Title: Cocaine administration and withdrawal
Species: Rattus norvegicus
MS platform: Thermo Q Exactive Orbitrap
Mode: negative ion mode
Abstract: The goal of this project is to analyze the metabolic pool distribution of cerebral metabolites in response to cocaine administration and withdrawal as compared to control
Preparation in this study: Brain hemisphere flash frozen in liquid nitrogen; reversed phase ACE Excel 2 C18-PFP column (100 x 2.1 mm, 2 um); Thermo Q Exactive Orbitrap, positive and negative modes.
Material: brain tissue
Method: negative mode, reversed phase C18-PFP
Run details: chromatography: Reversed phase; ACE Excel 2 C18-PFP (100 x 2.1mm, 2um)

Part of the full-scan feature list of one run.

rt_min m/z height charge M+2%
3.36 718.8 1.1e4 - -
3.36 304.2 1.1e4 1 -
3.36 405.2 9.5e3 - -
3.36 995.2 8.2e3 - -
3.36 797.1 1.3e4 1 -
3.36 868.7 7.4e3 - -
3.36 988.0 6.9e3 - -
3.36 597.2 6.1e3 - -
3.37 946.1 2.4e4 1 13
3.37 292.1 1.1e4 1 -
3.37 998.8 6.1e3 - -
3.37 964.0 6.0e3 - -
3.37 429.2 5.9e3 - -
3.38 431.2 4.1e4 1 -
3.38 460.2 3.1e4 1 -
3.38 190.1 1.2e4 1 -
3.38 967.1 1.1e4 1 -
3.38 966.1 8.6e3 - -
3.38 796.7 8.5e3 1 -
3.38 771.1 8.1e3 - -
3.38 213.1 7.8e3 - -
3.39 957.2 1.1e4 1 -
3.39 727.2 1.1e4 1 -
3.39 770.4 9.8e3 - -
3.39 941.9 6.7e3 - -
3.40 720.6 2.8e4 1 -
3.40 605.1 1.2e4 1 -
3.40 322.2 1.0e4 - -
3.40 930.9 6.2e3 - -
3.41 540.3 2.0e4 - -
3.41 488.3 1.2e4 1 -
3.41 825.7 7.8e3 - -
3.42 931.6 9.7e3 - -
3.42 798.7 7.4e3 - -
3.42 451.3 6.0e3 - -
3.43 818.6 1.6e4 - -
3.43 787.7 1.4e4 - -
3.43 281.2 1.2e4 1 -
3.43 782.9 8.5e3 - -
3.43 829.7 7.2e3 - -
3.43 998.3 5.8e3 - -
3.44 324.3 1.6e4 1 30
3.44 694.9 7.5e3 - -
3.44 902.6 6.6e3 - -
3.44 942.8 5.9e3 - -
3.45 783.4 1.4e4 - -
3.45 906.9 9.0e3 - -
3.45 419.2 7.1e3 1 -
3.46 953.0 4.4e4 1 -
3.46 596.6 4.3e4 1 -
3.46 936.5 3.0e4 - -
3.46 866.6 2.1e4 1 -
3.46 994.2 2.0e4 1 -
3.46 906.2 1.8e4 1 -
3.46 634.6 1.7e4 1 -
3.46 381.2 1.3e4 1 -
3.46 809.5 1.0e4 - -
3.46 752.4 8.3e3 - -
3.46 947.8 7.8e3 1 -
3.46 944.5 6.4e3 - -
3.46 937.3 3.2e4 1 -
3.46 850.5 1.8e4 1 -
3.46 925.4 1.8e4 1 -
3.46 978.8 1.7e4 - -
3.46 824.6 1.2e4 - -
3.46 993.6 8.9e3 - -
3.46 433.2 8.3e3 1 -
3.46 963.2 8.0e3 - -
3.46 861.3 7.0e3 - -
3.46 862.2 6.6e3 1 -
3.46 765.3 6.2e3 - -
3.47 894.2 4.3e4 - -
3.47 904.8 6.3e3 - -
3.48 386.3 1.6e4 - -
3.48 888.6 6.7e3 - -
3.49 329.3 4.4e4 1 5
3.49 792.0 1.2e4 1 -
3.49 939.0 7.1e3 - -
3.49 558.6 6.5e3 - -
3.49 709.2 6.3e3 - -
3.49 651.4 5.9e3 - -
3.50 195.1 1.1e4 1 -
3.50 849.3 1.8e4 - -
3.50 848.4 8.9e3 - -
3.50 995.6 8.3e3 - -
3.50 960.5 7.5e3 - -
3.50 239.0 6.3e3 - -
3.50 390.3 6.2e3 - -
3.51 801.7 2.2e4 1 -
3.51 467.1 1.2e4 1 22
3.51 812.7 6.1e3 - -
3.51 372.2 5.8e3 - -
3.52 375.1 1.1e4 1 -
3.53 578.4 3.9e4 1 -
3.54 872.8 1.5e4 - -
3.54 708.5 1.4e4 - -
3.54 415.3 7.2e3 - -
3.55 619.2 2.9e4 - -
3.55 921.7 1.2e4 1 16
3.55 370.3 8.2e3 - -
